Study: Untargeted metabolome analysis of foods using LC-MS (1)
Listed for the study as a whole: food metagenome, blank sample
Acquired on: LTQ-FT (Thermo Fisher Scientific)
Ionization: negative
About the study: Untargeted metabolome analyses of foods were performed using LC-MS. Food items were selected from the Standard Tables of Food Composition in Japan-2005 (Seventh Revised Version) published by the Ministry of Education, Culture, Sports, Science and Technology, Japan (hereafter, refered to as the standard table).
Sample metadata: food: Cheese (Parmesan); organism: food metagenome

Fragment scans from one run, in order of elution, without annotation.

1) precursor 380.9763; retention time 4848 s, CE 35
119.0854 38
128.1143 18
169.0170 30
171.0811 26
231.1481 37
287.1727 45
293.1891 29
295.2017 23
308.7527 22
310.3245 22
311.9689 26
320.6682 41
336.1404 13
339.2931 62
345.2823 35
353.3266 34
363.4409 100
365.2401 18

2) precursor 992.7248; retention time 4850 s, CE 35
476.2527 57
595.4031 35
860.6172 10
911.5767 23
931.2703 50
931.8783 18
946.5410 100
949.6223 21
956.5713 9
969.9282 15
974.7709 45

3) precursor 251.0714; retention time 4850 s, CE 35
110.1140 4
143.1100 5
146.0415 8
160.9253 9
183.2069 9
191.1474 7
194.0475 9
195.2177 13
207.0985 14
208.0872 13
209.0504 48
214.9252 100
215.9002 13
221.9669 4
223.0138 27
224.1708 3
232.9397 33
235.0697 16

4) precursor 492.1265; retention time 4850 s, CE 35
454.2184 39
455.2078 13
456.3504 100

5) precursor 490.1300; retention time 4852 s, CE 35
452.1576 3
454.1936 100
455.2866 3

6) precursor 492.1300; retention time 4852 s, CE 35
454.1765 57
455.2326 32
456.3315 100

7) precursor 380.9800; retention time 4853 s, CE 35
168.9068 13
192.1307 14
222.9219 18
243.0465 21
250.0375 17
300.3674 26
306.2181 13
314.9436 15
319.2488 32
331.2548 17
337.3629 44
338.2564 15
339.2956 10
343.0622 16
344.2460 36
345.2103 24
362.2138 70
363.3170 100

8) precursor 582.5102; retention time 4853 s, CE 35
510.1016 3
522.4294 2
536.6142 100
546.1584 6
564.2888 3

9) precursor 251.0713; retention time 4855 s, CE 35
106.9693 16
117.1326 8
148.9381 10
154.9013 11
179.0437 9
194.2061 31
206.0794 12
207.2430 42
208.1956 18
209.0952 23
214.9747 100
215.8701 10
221.8795 37
223.1445 17
224.1745 17
225.8924 11
233.1777 27
234.8530 16

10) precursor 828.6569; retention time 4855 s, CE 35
281.2862 3
307.3077 6
439.0768 3
455.3602 5
476.4190 7
531.6334 10
554.9724 5
600.6214 5
651.9654 4
698.8471 2
712.9780 5
741.7220 2
746.8901 3
765.1752 4
778.4189 4
782.6560 100
790.6027 2
792.2836 8

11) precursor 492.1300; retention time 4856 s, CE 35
424.4128 4
454.2590 42
455.3839 8
456.2383 100
457.2322 4

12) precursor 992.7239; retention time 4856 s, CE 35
476.3419 100
478.2618 20
515.6939 19
570.1241 15
690.1304 14
695.1385 10
713.4937 57
714.5042 63
732.3032 33
804.6388 16
908.5056 23
919.2365 11
933.6848 22
940.1877 51
949.5823 25
957.5142 51
959.2552 40

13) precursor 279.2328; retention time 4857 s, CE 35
211.2149 4
216.9832 4
233.1870 4
235.0352 3
235.9117 7
236.9207 4
243.0280 5
243.8708 43
251.0717 3
259.1892 7
261.1638 100
261.8458 6

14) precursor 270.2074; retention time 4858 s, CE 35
115.9512 100

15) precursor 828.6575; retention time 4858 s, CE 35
311.2953 4
327.8374 3
408.9426 3
454.2260 10
476.3225 3
504.4886 6
507.2595 6
528.1157 4
637.6656 4
668.9461 3
755.4229 4
760.7846 4
768.8702 2
771.0269 4
782.5844 100
790.1025 7
810.2487 10

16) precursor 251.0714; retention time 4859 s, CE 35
97.0601 7
101.1128 4
110.8968 9
155.0022 2
169.1029 8
179.0902 3
180.8838 5
183.0008 4
189.1764 2
193.0563 4
208.2329 7
212.8559 14
214.9595 100
215.7883 8
223.0640 58
233.2590 33
235.2139 7
236.0162 5

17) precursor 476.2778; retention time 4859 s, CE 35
253.2311 5
279.2698 29
280.2445 61
281.2910 100

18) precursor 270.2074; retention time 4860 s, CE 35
115.9306 100
226.1250 18

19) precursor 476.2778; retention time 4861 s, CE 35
214.1586 2
253.3075 5
279.2708 31
280.3200 71
281.3105 100

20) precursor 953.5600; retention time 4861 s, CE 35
502.3512 6
507.2244 14
508.4462 20
599.4613 7
651.6307 5
667.3474 27
775.1749 8
800.4849 100
817.5167 12
824.4586 21
833.2579 17
852.0596 18
857.1423 6
873.1982 10
895.8218 21
917.8472 7
931.4293 32

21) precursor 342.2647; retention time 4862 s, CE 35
116.0151 100
125.9616 3
242.9801 2
296.3632 5
298.3543 20
324.3834 24
325.3216 10
326.1477 4

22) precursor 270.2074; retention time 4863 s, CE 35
115.9052 100
226.2506 14

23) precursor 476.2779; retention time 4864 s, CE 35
196.0426 2
214.0499 4
253.2148 18
279.2602 37
280.3070 100
459.5298 2

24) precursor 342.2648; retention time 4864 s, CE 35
116.0737 100
179.8515 2
298.3359 21
325.3591 8

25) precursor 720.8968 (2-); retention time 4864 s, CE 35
290.0790 99
290.9881 8
536.6261 10
581.3153 100
582.2576 12
610.4991 6
633.9510 3
652.5358 3
660.2234 11
660.9514 3
684.4933 4
703.8328 6
860.4986 38
861.7025 9
1151.6130 47
1152.8508 20
1221.4823 5
1425.5111 3

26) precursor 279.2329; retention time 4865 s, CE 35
123.0539 3
189.0248 2
196.0587 8
197.2298 2
218.7944 3
235.2017 8
235.9349 14
237.0734 12
241.8571 3
242.9963 11
243.9182 100
260.0635 3
261.2116 74
261.8881 14
263.2638 2

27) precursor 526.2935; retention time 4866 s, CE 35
214.0673 2
285.3465 15
329.3859 100

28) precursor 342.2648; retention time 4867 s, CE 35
115.9760 100
280.2706 9
296.2917 4
298.2179 22
324.3478 26
325.3157 6
326.3914 3

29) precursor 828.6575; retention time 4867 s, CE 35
315.3638 3
476.4768 3
709.4252 5
741.6155 3
744.1919 4
782.5582 100
784.3935 2
792.2045 6
810.4216 3

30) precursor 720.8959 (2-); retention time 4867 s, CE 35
255.3193 8
290.1909 74
291.2010 7
303.3202 6
308.0122 5
476.5552 12
493.3578 14
581.2780 100
582.3306 25
658.6839 5
674.2460 8
698.4764 11
712.0400 6
743.0745 5
860.4388 78
861.6511 23
1151.6241 35
1152.7029 22

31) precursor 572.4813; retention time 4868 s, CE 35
166.9347 12
223.9756 11
240.8816 11
290.8637 36
347.0296 39
402.1843 22
427.0511 13
455.4330 34
460.2821 19
482.1072 17
485.3170 18
486.4357 11
497.4002 18
504.1730 13
526.1376 20
534.2427 55
535.9714 100
536.5767 37

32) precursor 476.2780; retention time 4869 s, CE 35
279.2577 100

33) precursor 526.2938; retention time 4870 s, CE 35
214.0837 2
329.3779 100

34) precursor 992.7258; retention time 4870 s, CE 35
328.1816 16
493.1831 7
622.9025 10
649.8199 41
660.0796 14
690.1302 14
705.3059 11
754.7384 32
837.7959 36
874.5123 8
897.1545 24
924.0269 20
938.4091 9
945.6841 27
946.6086 100
956.8876 12
972.2589 19
974.4104 18

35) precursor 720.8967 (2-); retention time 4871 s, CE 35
290.0916 72
291.2584 10
361.2533 3
371.4718 3
519.4739 5
526.3619 4
563.5247 3
581.3220 100
582.3353 12
660.6450 8
674.0618 6
684.3472 4
743.4327 4
860.6661 44
861.4533 10
930.6890 4
1151.6475 76
1152.7068 14

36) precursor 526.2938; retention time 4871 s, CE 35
214.0878 3
329.2873 100
330.3879 55
491.3846 4

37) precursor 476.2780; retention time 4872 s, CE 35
279.2668 100

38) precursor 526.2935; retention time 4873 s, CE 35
285.2599 12
329.3010 100

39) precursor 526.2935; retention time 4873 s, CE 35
214.0534 3
285.2967 10
329.3301 100
330.3074 53
491.3381 4

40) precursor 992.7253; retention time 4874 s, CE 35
502.0764 9
545.3848 15
563.4608 42
666.7923 36
690.1943 13
704.4969 14
812.7906 11
876.6393 24
905.4667 15
919.6650 82
920.7224 13
934.4789 49
946.3018 14
956.1169 100
956.8844 61

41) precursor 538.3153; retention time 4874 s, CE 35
281.8121 3
446.1782 2
478.3328 100
500.0984 5
502.1071 11
507.6542 2

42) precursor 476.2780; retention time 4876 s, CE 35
279.3427 100

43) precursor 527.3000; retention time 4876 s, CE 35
214.1246 3
285.2607 12
329.2997 100
330.3162 54
491.3149 3

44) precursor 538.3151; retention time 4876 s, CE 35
253.0622 2
478.2968 100
500.1690 3
502.1926 10

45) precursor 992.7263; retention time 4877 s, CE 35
295.0839 7
429.2491 14
713.4453 18
775.5554 20
896.2903 6
936.1871 12
946.5930 100
948.6208 41
955.9712 7
965.2354 15
974.3037 9

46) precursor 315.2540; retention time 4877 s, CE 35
126.9150 14
141.0835 9
143.1342 5
155.1296 18
157.0524 8
169.1808 6
171.1312 62
201.1326 9
235.1422 6
237.1194 5
253.2310 20
259.3074 5
269.3050 16
273.2103 4
279.3266 86
283.2908 13
293.2401 28
295.2711 100

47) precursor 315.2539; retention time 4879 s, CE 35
141.0946 4
155.1183 5
171.1120 10
267.3075 3
279.2717 18
283.3101 2
293.2498 6
295.3245 22
296.2698 3
297.2895 100
298.2543 3

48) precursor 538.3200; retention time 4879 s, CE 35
253.1899 3
281.7060 3
478.3911 100
499.9382 4
502.0110 13
507.4590 2

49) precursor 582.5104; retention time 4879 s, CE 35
478.5159 7
522.3363 7
536.5231 100
564.3664 5

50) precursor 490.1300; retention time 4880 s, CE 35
452.2888 4
454.2205 100
455.2768 2

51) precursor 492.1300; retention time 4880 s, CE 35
227.0906 9
228.2048 3
262.3029 3
326.2834 11
344.3217 7
454.2172 52
455.2492 29
456.2126 100
457.1715 4
473.3333 8

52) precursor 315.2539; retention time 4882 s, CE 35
141.0693 3
155.0690 5
169.1246 3
171.0957 12
251.2427 3
267.2876 2
277.2762 4
293.2112 5
295.2444 23
296.2057 3
297.2794 100
298.3316 5

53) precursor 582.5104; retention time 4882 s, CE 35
478.3363 8
522.4412 7
536.4853 100
546.0687 3

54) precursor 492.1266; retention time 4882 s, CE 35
214.1992 2
227.1818 4
262.3310 3
276.1172 2
326.3502 6
344.3028 4
454.2282 59
456.2738 100
457.0139 3
473.4906 5
474.4589 5

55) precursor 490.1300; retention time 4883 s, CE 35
452.3597 2
454.2304 100

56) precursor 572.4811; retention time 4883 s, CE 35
256.3101 17
275.7682 7
316.8704 16
377.3289 42
381.0101 29
426.6560 42
446.0201 14
454.4677 18
474.2541 9
481.9942 11
498.0270 17
502.5603 25
522.4799 43
526.1334 61
527.3171 7
534.3082 66
536.1008 100
554.5430 42

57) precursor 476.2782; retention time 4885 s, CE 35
214.0512 2
253.2545 27
279.2191 7
280.2680 17
281.2931 100
442.3483 3

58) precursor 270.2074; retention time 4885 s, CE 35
115.9943 100
226.2192 14
252.2621 6

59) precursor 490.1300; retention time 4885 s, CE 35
452.2076 2
454.2795 100

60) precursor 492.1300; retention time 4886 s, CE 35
227.1328 2
326.3569 4
344.4047 3
434.4737 2
445.2808 3
447.3539 3
454.2121 40
456.3609 100
457.2657 4
473.5155 3

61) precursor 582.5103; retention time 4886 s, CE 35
478.2473 6
522.4964 2
536.5911 100
546.0900 11

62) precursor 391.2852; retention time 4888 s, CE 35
327.3539 26
345.3618 100
355.3711 23
364.7287 2
373.2603 2

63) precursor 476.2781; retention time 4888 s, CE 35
214.1610 8
253.2905 100
279.2301 26
280.2956 69
404.0098 2
434.3298 4
442.2168 3
460.2878 4
461.4436 3

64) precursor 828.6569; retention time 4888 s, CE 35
281.2722 4
401.8452 3
520.2549 3
588.1277 3
604.3281 4
660.7476 5
697.3003 3
739.1776 6
774.5681 2
782.5993 100
786.9554 7
792.3651 5
793.1667 4
810.3295 10
811.1174 8

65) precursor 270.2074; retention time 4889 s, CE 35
115.9573 100
169.0511 4
170.1902 3
226.1770 17
234.9786 3
252.1507 10

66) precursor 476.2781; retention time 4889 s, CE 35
196.0904 2
279.2517 100
280.2604 59

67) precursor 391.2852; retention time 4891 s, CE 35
327.2856 30
329.3698 33
343.3019 4
345.3550 100
347.3192 51
355.3200 32
373.2961 6

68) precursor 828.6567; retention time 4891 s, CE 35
263.3325 8
468.1314 3
471.2365 5
526.4664 4
530.5554 5
612.3117 2
614.0480 10
647.6932 14
675.9924 4
768.5526 8
770.7828 4
772.6294 3
782.5235 100
784.3581 5
808.6862 15

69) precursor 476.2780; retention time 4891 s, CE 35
168.0983 2
214.0433 7
224.1318 2
242.2625 3
253.1945 100
279.3263 30
280.3523 71
393.2312 3
417.1116 6
442.3729 11
460.1779 2
461.2446 5

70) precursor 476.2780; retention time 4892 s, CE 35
196.0758 3
279.3098 100
312.3493 4
358.3807 2
459.3737 6

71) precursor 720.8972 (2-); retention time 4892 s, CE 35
273.9503 4
290.1379 71
325.4995 5
503.3684 5
563.3824 12
581.3824 100
582.2487 7
682.4908 14
685.4785 4
698.7057 10
703.0457 15
824.7050 5
860.6323 44
861.6593 21
1007.2583 11
1151.5532 19
1152.3882 22
1153.0468 10

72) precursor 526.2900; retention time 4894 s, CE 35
329.2991 100

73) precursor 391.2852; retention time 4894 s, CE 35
327.3186 27
343.3739 6
345.3311 100
347.3639 54
355.3055 36
364.7334 2
373.2823 3

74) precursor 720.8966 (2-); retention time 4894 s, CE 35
290.0988 66
291.1721 4
536.8305 6
581.2988 100
582.4135 16
659.8628 8
660.7086 9
661.4347 4
674.9594 10
676.4407 4
698.3911 6
702.2252 5
702.8643 7
712.0385 4
860.4272 35
861.1983 25
1151.7648 32
1152.7480 14
